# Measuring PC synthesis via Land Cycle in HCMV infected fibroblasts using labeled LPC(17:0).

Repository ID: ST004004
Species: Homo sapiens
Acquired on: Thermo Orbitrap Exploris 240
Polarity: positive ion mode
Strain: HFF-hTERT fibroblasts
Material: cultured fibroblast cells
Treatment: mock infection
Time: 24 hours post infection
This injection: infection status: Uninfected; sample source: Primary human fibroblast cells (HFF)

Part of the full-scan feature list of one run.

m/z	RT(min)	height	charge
854.7732	12.53	1.5e5	1
1317.1153	12.53	1.2e5	-
775.6354	12.53	1.2e5	1
928.9124	12.53	1.1e5	-
834.7897	12.53	1.1e5	1
927.9096	12.53	1.1e5	-
949.7609	12.53	9.7e4	-
796.7742	12.53	9.0e4	-
899.8779	12.53	7.2e4	-
990.8467	12.53	7.1e4	1
983.8024	12.53	5.4e4	-
565.5187	12.55	3.5e5	-
682.6490	12.55	2.7e5	1
579.5344	12.55	2.0e5	-
1693.5267	12.55	1.3e5	-
942.7329	12.55	1.1e5	-
1248.0331	12.55	9.7e4	-
908.8257	12.55	8.1e4	-
915.7141	12.55	7.9e4	-
908.8629	12.56	4.8e5	1
687.6043	12.56	4.6e5	1
766.7428	12.56	2.7e5	1
925.7422	12.56	2.2e5	1
489.4153	12.56	5.9e4	-
429.0887	12.56	5.1e4	-
940.8315	12.57	5.3e5	1
933.7865	12.57	3.1e5	1
1024.9253	12.57	2.9e5	1
1318.1187	12.57	1.3e5	1
945.7865	12.57	1.2e5	1
1401.2084	12.57	6.4e4	1
768.7069	12.57	6.3e4	-
472.2175	12.57	6.2e4	-
617.4659	12.57	6.2e4	-
856.7428	12.57	5.5e4	-
741.5941	12.59	2.7e5	1
978.8472	12.59	2.5e5	-
762.7112	12.59	2.2e5	1
312.3260	12.59	7.3e4	-
1063.9445	12.59	6.6e4	-
